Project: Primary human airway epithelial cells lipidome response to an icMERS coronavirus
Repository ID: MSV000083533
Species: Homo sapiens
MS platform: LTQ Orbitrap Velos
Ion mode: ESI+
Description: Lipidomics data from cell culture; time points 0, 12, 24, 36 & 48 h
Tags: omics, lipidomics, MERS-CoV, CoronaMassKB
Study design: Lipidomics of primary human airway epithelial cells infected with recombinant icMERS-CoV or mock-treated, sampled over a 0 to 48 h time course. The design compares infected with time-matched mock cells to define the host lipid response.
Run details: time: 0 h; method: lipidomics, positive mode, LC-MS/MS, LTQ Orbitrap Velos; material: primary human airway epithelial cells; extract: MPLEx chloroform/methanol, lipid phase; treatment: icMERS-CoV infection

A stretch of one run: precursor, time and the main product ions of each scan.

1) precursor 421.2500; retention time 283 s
154.9316 15
215.2142 7
251.2085 8
267.1886 8
271.1741 13
273.1366 8
279.8395 8
283.2508 7
289.0694 13
291.2471 7
315.0424 7
347.1566 23
361.0698 26
363.2295 23
377.2627 8
385.2883 16
386.2580 6
389.3962 7
403.2831 100
404.2479 21
412.1710 26
412.7878 23

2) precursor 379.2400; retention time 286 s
99.0686 8
183.1783 6
209.2464 5
249.2921 5
250.1835 6
251.2154 5
263.2578 7
279.1369 5
282.2025 5
290.2838 6
291.3050 15
307.2426 5
319.2177 29
321.2793 22
322.3767 6
333.2282 10
335.2262 9
349.1168 6
361.2762 100
362.2276 33
370.8728 7
372.0330 8

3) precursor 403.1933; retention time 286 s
123.0415 67
137.0571 60
138.0649 10
139.0727 11
151.0730 8
179.0675 10
179.1040 6
181.0832 39
183.0625 26
195.0987 41
197.0780 75
197.1143 17
211.0938 26
211.1299 7
237.1093 10
253.1405 7
255.1198 81
255.1570 8
271.1139 22
271.1512 8
329.1575 56
403.1969 100

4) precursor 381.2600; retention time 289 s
123.0002 12
179.0395 8
191.1317 7
209.1413 14
221.1649 7
233.1981 19
237.1823 10
249.0640 11
251.1952 12
267.0826 12
281.1862 9
293.1937 22
296.2058 7
303.2080 11
307.1983 17
321.1780 53
323.2452 25
335.3232 15
337.0723 9
345.2961 16
363.2580 100
364.2887 20

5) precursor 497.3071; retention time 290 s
137.1562 8
157.0870 10
191.1597 8
265.2054 9
309.1203 10
329.1657 10
351.3182 8
367.2455 12
384.3201 8
403.1855 16
409.2561 17
421.2868 57
423.3616 19
425.2855 8
437.3018 42
438.2563 12
439.3485 63
453.3387 13
462.3541 8
465.2491 15
479.3027 100
480.2625 31

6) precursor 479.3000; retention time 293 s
193.2139 6
215.1439 6
235.1479 6
273.1585 13
343.1458 6
349.1886 8
359.2524 7
365.3189 6
367.3961 7
403.2694 31
405.3073 6
406.2598 6
419.1853 18
421.3223 45
433.2476 14
434.2606 6
435.1769 12
444.3756 8
451.2303 6
461.3400 100
462.3270 25
473.4092 9

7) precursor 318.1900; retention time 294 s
99.1003 9
101.1217 10
111.1137 7
113.0938 16
115.1084 7
116.1452 6
123.1422 6
135.1406 5
137.0333 6
141.0570 5
151.0865 6
155.1210 6
157.1707 21
169.0470 10
170.9934 8
183.1360 10
241.1478 7
243.2884 7
255.2674 11
283.1770 29
300.2937 22
301.2297 100

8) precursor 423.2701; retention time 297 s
140.9898 8
195.1560 8
213.1752 9
215.1549 15
295.2640 17
303.2248 7
309.2273 8
329.3436 52
334.1508 6
335.2102 11
339.2361 6
345.8885 7
347.2623 100
359.3807 7
363.2486 38
365.2413 80
377.1794 6
387.4248 10
388.4208 7
405.2640 98
406.3380 8
415.3369 11

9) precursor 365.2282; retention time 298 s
99.0362 5
119.1014 4
123.0609 5
175.1723 4
180.9391 4
207.1275 5
221.1925 5
249.0916 4
269.2094 6
277.2783 9
289.2300 5
301.3174 7
305.1665 19
307.1466 12
308.2512 4
318.2475 4
319.3174 6
329.1975 9
330.2290 6
337.2173 6
347.1169 100
348.2177 9

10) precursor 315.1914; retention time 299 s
117.0400 37
183.2187 12
185.1632 8
193.0883 6
211.0929 9
225.1877 7
227.1270 7
239.1139 34
241.2518 10
242.2812 8
243.1784 6
253.2509 10
255.1371 11
256.2206 7
259.2614 16
269.1343 10
271.1327 7
273.2058 7
279.2976 12
283.2033 9
297.2198 100
298.1051 26

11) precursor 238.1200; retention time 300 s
156.1027 100
180.0339 32
219.2668 4
220.2036 22
221.1145 3

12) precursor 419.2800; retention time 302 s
123.1032 14
126.9975 35
195.1269 13
197.1771 13
211.0825 26
213.1205 31
227.2061 12
255.1871 25
269.1220 15
271.1563 35
275.2026 26
287.1613 31
293.2266 23
327.2537 16
329.2096 12
345.1353 67
359.0895 13
383.2691 19
387.2598 18
401.2691 100
402.2882 24
410.7935 12

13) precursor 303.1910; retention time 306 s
113.0924 8
137.0073 8
140.1715 15
155.1252 28
159.1696 10
171.2121 9
172.1590 7
197.2495 10
211.1852 15
213.1450 22
219.1176 10
221.2451 6
229.1741 9
239.1329 7
243.0896 8
245.2908 20
247.1590 12
257.2892 18
268.3322 13
275.2946 9
285.2664 100
286.1923 24

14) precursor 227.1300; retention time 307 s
123.0921 4
127.0558 5
140.1495 8
153.1071 3
155.1819 6
163.1571 4
167.1229 16
169.0484 28
185.2233 7
191.1676 20
195.1598 3
199.1802 3
209.1383 100
210.1590 4

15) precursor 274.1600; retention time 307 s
101.0593 5
111.0805 8
113.0595 16
143.1065 37
169.1224 3
193.1224 14
196.1112 9
201.0466 4
211.1321 8
214.1053 26
215.1083 42
219.0566 4
221.1165 11
231.1303 4
232.1340 8
239.1275 19
256.1265 28
257.1299 100
274.1593 66

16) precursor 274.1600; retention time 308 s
239.1110 18
256.1884 11
257.1516 100

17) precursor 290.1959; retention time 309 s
127.0658 3
169.0912 10
185.1022 3
227.1846 13
255.1211 11
272.1613 15
273.1174 100

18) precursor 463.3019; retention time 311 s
197.0704 4
213.1135 4
221.1334 4
269.1708 4
271.1118 5
307.0632 4
329.2564 6
331.1920 6
335.1649 6
343.2055 7
358.2108 3
369.2760 9
375.1514 8
387.2694 6
389.2047 8
403.2178 11
405.2249 19
419.2285 7
428.2140 4
445.2798 46
446.1377 100
447.1602 4

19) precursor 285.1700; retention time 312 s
123.0524 9
141.0982 4
165.1533 4
167.1715 12
169.1033 6
179.0870 5
195.1406 4
197.0652 12
207.1615 5
211.1404 12
221.2421 5
225.1213 12
227.1790 16
229.2246 4
239.2209 22
241.1404 8
243.1562 14
249.2505 9
253.2323 5
266.2126 4
267.1497 100
268.1110 18

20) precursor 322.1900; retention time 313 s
102.0793 5
113.0599 8
123.0795 8
173.0657 6
194.1702 5
227.1702 6
262.1818 7
304.1823 18
322.1941 100

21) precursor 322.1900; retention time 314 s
111.1276 5
123.1062 6
148.1791 6
156.0896 8
163.0121 6
164.0301 5
174.0341 6
194.1486 9
220.1389 12
234.1664 6
237.1888 5
252.1003 11
264.1766 11
265.0924 7
276.1941 7
277.2493 6
284.8399 6
287.2065 49
294.2555 9
304.2553 100
305.1555 38
307.1643 6

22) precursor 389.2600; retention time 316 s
166.8886 7
183.0736 11
197.2014 8
255.1832 18
257.0912 11
269.2094 13
271.1382 7
272.2180 9
275.1127 10
301.2331 9
315.1947 17
325.1080 10
329.2538 24
331.0999 42
343.2781 13
344.3844 9
347.3605 9
353.2798 12
354.3893 10
357.3365 13
371.1728 98
372.2060 100

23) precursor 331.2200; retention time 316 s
98.9839 41
106.8955 22
108.0442 100
149.9900 16
203.1060 70

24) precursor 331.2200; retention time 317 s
108.0495 11
139.0047 6
171.0760 7
183.0215 5
197.0132 15
203.1378 19
229.1262 6
247.1777 5
253.0277 13
255.0795 19
257.1980 8
268.1936 7
270.2776 7
271.2159 14
273.1928 11
275.2738 10
285.2816 17
286.3064 7
289.2291 6
295.2287 14
313.1510 100
314.1702 41

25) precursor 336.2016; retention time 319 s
95.0964 8
97.1264 12
99.1235 16
101.0322 18
110.9070 9
115.1441 11
123.0416 26
125.1553 6
127.0668 6
131.0687 11
201.1939 6
245.2184 13
273.2474 8
276.1565 6
277.2642 6
278.2064 11
290.1986 8
300.2934 11
301.1697 31
308.1657 7
318.1726 100
319.1772 61

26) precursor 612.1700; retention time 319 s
149.0446 24
151.0414 6
167.0549 6
221.0840 29
222.0842 7
223.0802 9
239.0947 20
241.0914 10
281.0507 12
283.0477 6
285.0092 24
286.0092 10
287.0061 19
299.0609 20
300.0624 8
301.0584 17
355.0693 64
356.0695 40
357.0668 100
402.9824 11
417.0351 14
420.9937 11

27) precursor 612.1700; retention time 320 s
221.0566 3
281.1646 4
283.1768 4
355.0917 49
356.0849 36
357.0772 100
373.1656 7
577.2784 39
579.1922 9
594.3737 11
595.2620 57

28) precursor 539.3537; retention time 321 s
123.0546 14
137.1075 4
157.1266 5
181.0922 23
215.1000 42
281.0705 3
282.1029 6
283.1206 6
284.0885 9
309.3000 3
409.3011 7
411.1779 4
427.1737 9
445.2180 44
463.2336 58
479.3444 5
481.3478 16
506.1612 39
521.4905 23
522.1862 100
523.1245 3

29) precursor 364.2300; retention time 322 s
97.0646 69
99.0440 100
101.0593 50
111.0817 41
113.0595 99
115.0742 42
121.1011 28
123.0801 72
133.9337 30
134.8449 29
149.0229 61
204.9095 28
258.9161 33
328.2025 37
346.2019 64

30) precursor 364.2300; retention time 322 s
97.0704 11
101.0046 10
107.0527 8
113.0920 24
115.1111 10
123.1165 14
137.1411 8
156.9521 9
171.0729 10
247.1508 9
248.2088 9
262.1598 10
266.3266 8
304.2011 9
319.2771 13
321.2376 7
322.2748 12
323.2164 10
328.2439 9
329.1565 20
346.2123 100
347.1543 47
